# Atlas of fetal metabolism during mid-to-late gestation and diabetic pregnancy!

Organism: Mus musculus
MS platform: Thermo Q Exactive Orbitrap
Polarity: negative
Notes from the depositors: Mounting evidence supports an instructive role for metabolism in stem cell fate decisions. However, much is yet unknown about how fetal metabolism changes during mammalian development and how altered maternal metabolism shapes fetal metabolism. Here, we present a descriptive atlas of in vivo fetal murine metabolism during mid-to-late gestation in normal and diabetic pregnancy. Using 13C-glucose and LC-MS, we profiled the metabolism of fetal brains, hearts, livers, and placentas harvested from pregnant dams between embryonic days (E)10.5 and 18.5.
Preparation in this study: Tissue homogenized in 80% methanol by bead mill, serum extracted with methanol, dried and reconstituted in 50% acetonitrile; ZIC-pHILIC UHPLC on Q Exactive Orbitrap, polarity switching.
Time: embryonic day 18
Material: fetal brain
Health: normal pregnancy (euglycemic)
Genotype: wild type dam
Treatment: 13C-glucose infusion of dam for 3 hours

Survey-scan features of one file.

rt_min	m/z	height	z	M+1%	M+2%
3.21	298.9110	4.1e4	-	-	-
3.21	410.0386	1.7e4	-	-	-
3.21	407.1432	1.5e4	-	-	-
3.21	288.0556	1.3e4	-	-	-
3.21	473.1510	1.1e4	-	-	-
3.21	399.0545	1.0e4	-	-	-
3.27	182.9898	8.1e4	-	-	-
3.27	163.0160	7.4e4	-	-	-
3.27	218.1372	5.2e4	-	-	-
3.27	218.1123	4.5e4	-	-	-
3.27	309.1100	3.7e4	-	-	-
3.27	184.9855	3.0e4	-	-	-
3.27	166.0740	2.9e4	-	-	-
3.27	179.0328	2.3e4	-	-	-
3.27	184.9675	1.7e4	-	-	-
3.27	136.0052	1.5e4	-	-	-
3.27	208.0262	1.5e4	-	-	-
3.27	225.0854	1.3e4	-	-	-
3.27	392.0283	1.3e4	-	-	-
3.27	256.0751	1.1e4	-	-	-
3.27	189.0316	1.0e4	-	-	-
3.27	226.9517	8.9e3	-	-	-
3.32	392.0654	1.4e5	1	15	-
3.32	215.0651	4.8e4	1	22	-
3.32	258.9188	4.4e4	-	-	-
3.32	163.0693	4.4e4	-	-	-
3.32	182.9289	2.8e4	-	-	-
3.32	459.1923	2.5e4	-	-	-
3.32	184.9350	2.1e4	-	-	-
3.32	321.0779	2.0e4	-	-	-
3.32	232.9226	1.9e4	-	-	-
3.32	261.0416	1.8e4	-	-	-
3.32	151.0103	1.6e4	-	-	-
3.32	346.0461	1.5e4	-	-	-
3.32	257.9225	1.3e4	-	-	-
3.32	422.0329	1.3e4	-	-	-
3.32	411.0861	1.3e4	-	-	-
3.32	275.9328	1.2e4	-	-	-
3.32	107.0482	1.2e4	-	-	-
3.32	445.1962	1.2e4	-	-	-
3.32	244.0976	1.2e4	-	-	-
3.32	194.9378	1.2e4	-	-	-
3.32	195.0310	1.2e4	-	-	-
3.32	255.0957	9.7e3	-	-	-
3.38	281.0966	1.3e5	1	10	-
3.38	212.0000	1.0e5	-	-	-
3.38	429.1874	9.1e4	1	19	-
3.38	132.0103	9.1e4	-	-	-
3.38	262.0650	6.8e4	-	-	-
3.38	188.0542	5.4e4	-	-	-
3.38	218.0902	4.5e4	-	-	-
3.38	400.0508	4.3e4	-	-	-
3.38	276.9293	4.1e4	-	-	-
3.38	451.1694	4.0e4	-	-	-
3.38	218.0924	3.9e4	-	-	-
3.38	218.0635	3.3e4	-	-	-
3.38	146.0799	3.1e4	-	-	-
3.38	254.0779	2.8e4	-	-	-
3.38	456.2313	2.6e4	-	-	-
3.38	256.0570	2.4e4	-	-	-
3.38	310.1132	2.1e4	-	-	-
3.38	219.0989	1.9e4	-	-	-
3.38	470.0046	1.4e4	-	-	-
3.38	392.1165	1.3e4	-	-	-
3.38	278.0389	1.2e4	-	-	-
3.38	218.0759	1.2e4	-	-	-
3.38	239.0901	1.1e4	-	-	-
3.38	344.0562	1.0e4	-	-	-
3.38	120.0434	9.5e3	-	-	-
3.43	87.0068	1.4e5	1	11	-
3.43	322.0743	6.8e4	-	-	-
3.43	257.0757	3.0e4	-	-	-
3.43	207.0853	2.4e4	-	-	-
3.43	218.1154	1.8e4	-	-	-
3.43	171.0753	1.6e4	-	-	-
3.43	218.0807	1.2e4	-	-	-
3.43	225.0747	1.0e4	-	-	-
3.48	73.0276	9.7e4	-	-	-
3.48	180.0314	9.6e4	-	-	-
3.48	218.0669	4.5e4	-	-	-
3.48	180.0392	4.0e4	-	-	-
3.48	182.9729	2.9e4	-	-	-
3.48	243.0786	2.5e4	-	-	-
3.48	266.0871	2.4e4	-	-	-
3.48	197.9555	2.0e4	-	-	-
3.48	165.0537	1.6e4	-	-	-
3.48	280.9007	1.0e4	-	-	-
3.54	88.0384	5.7e4	-	-	-
3.54	144.0280	3.9e4	-	-	-
3.54	218.1100	3.0e4	-	-	-
3.54	256.0916	2.8e4	-	-	-
3.54	167.0132	1.7e4	-	-	-
3.54	344.1435	1.3e4	-	-	-
3.54	160.9674	1.0e4	-	-	-
3.54	254.0680	9.8e3	-	-	-
3.59	110.9736	4.5e4	-	-	-
3.59	394.0891	3.9e4	-	-	-
3.59	408.1115	3.8e4	-	-	-
3.59	144.0643	3.3e4	-	-	-
3.59	120.9944	1.7e4	-	-	-
3.59	178.9917	1.0e4	-	-	-
3.59	234.1558	1.0e4	-	-	-
3.65	182.9348	9.3e4	-	-	-
3.65	182.9863	8.4e4	-	-	-
3.65	182.9534	7.3e4	-	-	-
3.65	407.1071	2.9e4	-	-	-
3.65	184.9503	2.5e4	-	-	-
3.65	218.1337	2.5e4	-	-	-
3.65	133.0588	1.9e4	-	-	-
3.65	249.9980	1.7e4	-	-	-
3.65	377.0402	1.6e4	-	-	-
3.65	489.0984	1.4e4	-	-	-
3.65	422.0702	1.3e4	-	-	-
3.65	148.0053	1.0e4	-	-	-
3.70	190.0157	9.6e4	-	-	-
3.70	377.1026	8.8e4	-	-	-
3.70	193.0799	7.5e4	-	-	-
3.70	198.9520	6.8e4	-	-	-
3.70	379.0122	6.7e4	-	-	-
3.70	227.9900	4.2e4	-	-	-
3.70	355.0224	4.1e4	-	-	-
3.70	400.0884	3.9e4	-	-	-
3.70	185.0113	3.4e4	-	-	-
3.70	371.0312	2.4e4	-	-	-
3.70	161.0798	2.3e4	-	-	-
3.70	202.0700	2.1e4	-	-	-
3.70	306.0240	1.9e4	-	-	-
3.70	370.9519	1.8e4	-	-	-
3.70	443.9529	1.8e4	-	-	-
3.70	174.0537	1.7e4	-	-	-
3.70	708.3420	1.4e4	-	-	-
3.70	378.0078	1.4e4	-	-	-
3.70	341.9766	1.3e4	-	-	-
3.70	189.1294	1.2e4	-	-	-
3.70	203.1015	1.2e4	-	-	-
3.70	203.9717	1.2e4	-	-	-
3.70	293.9618	1.2e4	-	-	-
3.70	185.0546	1.2e4	-	-	-
3.70	409.1793	1.1e4	-	-	-
3.70	96.9907	1.0e4	-	-	-
3.70	132.0280	9.5e3	-	-	-
3.76	187.9976	1.5e5	-	-	-
3.76	339.9801	1.2e5	-	-	-
3.76	216.0854	1.0e5	-	-	-
3.76	79.9551	8.3e4	-	-	-
3.76	166.0100	4.9e4	-	-	-
3.76	166.0231	4.3e4	-	-	-
3.76	100.0020	3.2e4	-	-	-
3.76	355.0581	2.8e4	-	-	-
3.76	112.0383	2.7e4	-	-	-
3.76	170.0183	2.6e4	-	-	-
3.76	72.9913	2.5e4	-	-	-
3.76	327.0822	2.4e4	-	-	-
3.76	166.0461	2.4e4	-	-	-
3.76	301.0698	2.1e4	-	-	-
3.76	417.9573	2.0e4	-	-	-
3.76	118.0206	1.5e4	-	-	-
3.76	109.0387	1.3e4	-	-	-
3.76	250.9763	1.3e4	-	-	-
3.76	106.9786	1.3e4	-	-	-
3.76	200.0010	1.2e4	-	-	-
3.76	333.0405	1.1e4	-	-	-
3.81	166.0382	5.7e4	-	-	-
3.81	210.9838	4.5e4	-	-	-
3.81	147.0640	4.1e4	-	-	-
3.81	105.0447	3.9e4	-	-	-
3.81	392.1351	1.9e4	-	-	-
3.81	169.0598	1.8e4	-	-	-
3.81	341.9867	1.2e4	-	-	-
3.87	203.0303	2.6e4	-	-	-
3.87	139.0491	2.3e4	-	-	-
3.87	192.0764	2.0e4	-	-	-
3.87	400.1578	1.8e4	-	-	-
3.87	114.0176	1.4e4	-	-	-
3.87	234.0962	9.8e3	-	-	-
3.92	178.0156	1.0e5	-	-	-
3.92	167.0152	4.1e4	-	-	-
3.92	164.0917	3.9e4	-	-	-
3.92	165.9944	3.5e4	-	-	-
3.92	150.0208	2.9e4	-	-	-
3.92	340.0312	2.5e4	-	-	-
3.92	74.0227	2.4e4	-	-	-
3.92	122.0226	1.4e4	-	-	-
3.97	89.0447	1.5e5	-	-	-
3.97	90.0162	7.1e4	-	-	-
3.97	338.0341	5.7e4	-	-	-
3.97	327.0209	3.9e4	-	-	-
3.97	190.0048	3.6e4	-	-	-
3.97	351.1296	3.0e4	-	-	-
3.97	251.0764	2.9e4	-	-	-
3.97	248.0517	2.5e4	-	-	-
3.97	208.0592	2.5e4	-	-	-
3.97	375.1562	2.3e4	-	-	-
3.97	353.1124	2.2e4	-	-	-
3.97	250.0733	2.2e4	-	-	-
3.97	166.0016	2.1e4	-	-	-
3.97	165.0667	1.7e4	-	-	-
4.03	89.0185	1.8e5	-	-	-
4.03	92.0383	1.1e5	-	-	-
4.03	147.0429	8.0e4	-	-	-
4.03	88.9995	7.2e4	-	-	-
4.03	462.1692	6.1e4	-	-	-
4.03	89.0364	5.5e4	-	-	-
4.03	92.0559	5.2e4	-	-	-
4.03	204.0616	4.4e4	-	-	-
4.03	164.0464	4.2e4	-	-	-
4.03	99.0066	4.0e4	-	-	-
4.03	163.0378	2.7e4	-	-	-
4.03	434.1381	2.6e4	-	-	-
4.03	440.0941	2.2e4	-	-	-
4.03	235.0801	1.8e4	-	-	-
4.03	269.1009	1.7e4	-	-	-
4.03	178.0700	1.7e4	-	-	-
4.03	137.0253	1.6e4	-	-	-
4.03	209.0883	1.5e4	-	-	-
4.03	192.1008	1.3e4	-	-	-
4.08	296.0974	1.1e5	-	-	-
4.08	90.0346	1.1e5	-	-	-
4.08	425.1166	1.0e5	1	21	-
4.08	328.0425	7.6e4	-	-	-
4.08	224.0806	3.9e4	-	-	-
4.08	476.1275	3.5e4	-	-	-
4.08	425.0096	2.6e4	-	-	-
4.08	192.9958	2.5e4	-	-	-
4.08	184.9337	2.3e4	-	-	-
4.08	301.1379	2.3e4	-	-	-
4.08	88.0103	1.8e4	-	-	-
4.08	455.0525	1.7e4	-	-	-
4.13	265.0421	1.5e5	1	10	-
4.13	404.1275	1.3e5	1	19	-
4.13	279.0366	1.0e5	1	20	45
4.13	454.1460	9.1e4	-	-	-
4.13	350.1063	9.0e4	1	19	-
4.13	223.0370	9.0e4	-	-	-
4.13	92.0364	6.7e4	-	-	-
4.13	182.9686	5.4e4	-	-	-
4.13	92.0085	4.5e4	-	-	-
4.13	487.1274	4.4e4	-	-	-
4.13	327.0419	3.5e4	-	-	-
4.13	166.0307	2.5e4	-	-	-
4.13	437.0634	2.3e4	-	-	-
4.13	112.0150	2.2e4	-	-	-
4.13	411.1048	2.0e4	-	-	-
4.13	114.9560	1.8e4	-	-	-
4.13	432.1013	1.6e4	-	-	-
4.19	217.0330	1.8e5	1	12	16
4.19	89.0265	1.7e5	-	-	-
4.19	433.0697	1.3e5	1	20	-
4.19	288.9835	1.2e5	-	-	-
4.19	413.1643	9.4e4	-	-	-
4.19	481.1897	5.9e4	-	-	-
4.19	333.0913	5.3e4	-	-	-
4.19	270.9733	5.1e4	-	-	-
4.19	305.0341	4.8e4	-	-	-
4.19	341.0767	4.1e4	-	-	-
4.19	291.9937	3.2e4	-	-	-
4.19	201.0553	3.0e4	-	-	-
4.19	166.0286	3.0e4	-	-	-
4.19	267.0575	2.7e4	-	-	-
4.19	260.1270	2.2e4	-	-	-
4.19	415.0631	2.1e4	-	-	-
4.19	133.0292	2.0e4	-	-	-
4.19	305.0851	1.8e4	-	-	-
4.24	135.0640	1.1e5	-	-	-
4.24	435.0857	1.1e5	1	21	-
4.24	115.0015	1.1e5	-	-	-
4.24	89.0454	9.6e4	-	-	-
4.24	111.0066	5.6e4	-	-	-
4.24	174.0385	5.6e4	-	-	-
4.24	115.0186	3.7e4	-	-	-
4.24	174.0750	3.0e4	-	-	-
4.24	287.9875	2.5e4	-	-	-
4.24	362.1174	2.3e4	-	-	-
4.24	182.9278	2.2e4	-	-	-
4.24	273.9832	1.9e4	-	-	-
4.24	122.0226	1.5e4	-	-	-
4.30	193.0598	1.8e5	-	-	-
4.30	224.0202	1.3e5	-	-	-
4.30	188.0496	7.6e4	-	-	-
4.30	182.9531	6.8e4	-	-	-
4.30	379.0976	6.6e4	-	-	-
4.30	94.0481	6.0e4	-	-	-
4.30	116.9263	5.0e4	-	-	-
4.30	242.1012	3.3e4	-	-	-
4.30	110.0339	3.0e4	-	-	-
4.30	361.1475	2.5e4	-	-	-
4.30	455.1492	2.1e4	-	-	-
4.30	346.0535	2.1e4	-	-	-
4.30	149.0536	2.0e4	-	-	-
4.30	188.0590	1.7e4	-	-	-
4.30	80.0099	1.6e4	-	-	-
4.35	157.0109	1.3e5	-	-	-
4.35	346.1160	7.6e4	-	-	-
4.35	226.0811	6.4e4	-	-	-
4.35	145.0119	5.8e4	-	-	-
4.35	92.0445	3.6e4	-	-	-
4.35	324.0719	3.0e4	-	-	-
4.35	181.0153	2.7e4	-	-	-
4.35	111.0306	2.6e4	-	-	-
4.35	166.0638	2.2e4	-	-	-
4.35	217.0500	2.2e4	-	-	-
4.35	231.0964	2.2e4	-	-	-
4.35	117.0348	1.6e4	-	-	-
4.35	155.0438	1.6e4	-	-	-
4.35	265.1173	1.5e4	-	-	-
4.35	172.9848	1.1e4	-	-	-
4.40	89.0340	1.2e5	-	-	-
4.40	398.0849	9.7e4	-	-	-
4.40	152.0205	9.6e4	-	-	-
4.40	79.9551	8.8e4	-	-	-
4.40	374.1537	8.3e4	-	-	-
4.40	90.0288	4.6e4	-	-	-
4.40	130.0796	4.6e4	-	-	-
4.40	310.0201	3.8e4	-	-	-
4.40	168.0560	2.5e4	-	-	-
4.40	293.0494	2.4e4	-	-	-
4.40	142.0851	2.1e4	-	-	-
4.40	152.9973	2.0e4	-	-	-
4.40	151.0378	1.7e4	-	-	-
4.40	235.0372	1.6e4	-	-	-
4.45	372.1018	1.4e5	1	20	16
4.45	173.9819	1.0e5	-	-	-
4.45	169.0153	1.0e5	-	-	-
4.45	325.9647	9.7e4	-	-	-
4.45	182.9703	7.7e4	-	-	-
4.45	207.0751	7.5e4	-	-	-
4.45	130.0902	6.1e4	-	-	-
4.45	152.9996	4.8e4	-	-	-
4.45	197.0035	3.4e4	-	-	-
4.45	326.9911	2.7e4	-	-	-
4.45	106.9787	2.5e4	-	-	-
4.45	304.0500	2.0e4	-	-	-
4.45	205.0888	2.0e4	-	-	-
4.45	213.9745	1.9e4	-	-	-
4.45	341.0429	1.9e4	-	-	-
4.45	196.0706	1.8e4	-	-	-
4.45	386.1787	1.8e4	-	-	-
4.51	220.0907	1.6e5	1	23	16
4.51	342.0107	7.8e4	-	-	-
4.51	363.0872	7.7e4	-	-	-
4.51	182.9370	7.0e4	-	-	-
4.51	131.0432	6.8e4	-	-	-
4.51	151.9815	6.6e4	-	-	-
4.51	411.1236	5.3e4	-	-	-
4.51	370.0894	3.2e4	-	-	-
4.51	182.8957	2.6e4	-	-	-
4.51	132.0466	2.6e4	-	-	-
4.51	151.9501	2.5e4	-	-	-
4.51	324.1638	2.0e4	-	-	-
4.51	264.0716	1.9e4	-	-	-
4.51	286.0533	1.4e4	-	-	-
4.51	160.9472	1.4e4	-	-	-
4.51	136.0261	1.4e4	-	-	-
4.56	322.1115	1.2e5	-	-	-
4.56	236.9777	9.3e4	-	-	-
4.56	308.0709	7.4e4	-	-	-
4.56	130.1009	7.3e4	-	-	-
4.56	267.0811	4.1e4	-	-	-
4.56	280.0762	3.6e4	-	-	-
4.56	150.0150	3.5e4	-	-	-
4.56	184.9858	2.9e4	-	-	-
4.56	210.0783	2.6e4	-	-	-
4.56	220.0065	2.6e4	-	-	-
4.56	128.0487	2.4e4	-	-	-
4.56	182.9426	2.0e4	-	-	-
4.56	94.9886	1.9e4	-	-	-
4.56	130.0917	1.9e4	-	-	-
4.56	204.1131	1.3e4	-	-	-
4.62	146.9638	1.2e5	-	-	-
4.62	235.9513	9.5e4	-	-	-
4.62	176.0543	5.4e4	-	-	-
4.62	273.0741	4.5e4	-	-	-
4.62	264.1068	4.2e4	-	-	-
4.62	270.0997	4.1e4	-	-	-
4.62	339.1202	3.0e4	-	-	-
4.62	386.1173	2.9e4	-	-	-
4.62	213.0108	2.7e4	-	-	-
4.62	399.0770	2.5e4	-	-	-
4.62	131.0822	2.5e4	-	-	-
4.62	300.1177	2.1e4	-	-	-
4.62	251.0297	1.8e4	-	-	-
4.62	241.0698	1.6e4	-	-	-
4.67	236.0026	8.8e4	-	-	-
4.67	160.0956	7.4e4	-	-	-
4.67	280.0837	6.8e4	-	-	-
4.67	158.1163	5.2e4	-	-	-
4.67	182.9466	2.9e4	-	-	-
4.67	182.0471	2.8e4	-	-	-
4.67	348.0884	2.8e4	-	-	-
4.67	185.0909	2.2e4	-	-	-
4.67	444.1950	2.2e4	-	-	-
4.67	128.0168	2.0e4	-	-	-
4.67	418.1797	1.9e4	-	-	-
4.67	129.9981	1.5e4	-	-	-
4.67	179.0644	1.5e4	-	-	-
4.67	142.9939	1.5e4	-	-	-
4.67	262.1427	1.3e4	-	-	-
4.67	211.1066	1.2e4	-	-	-
4.72	157.0144	7.7e4	-	-	-
4.72	130.0682	6.9e4	-	-	-
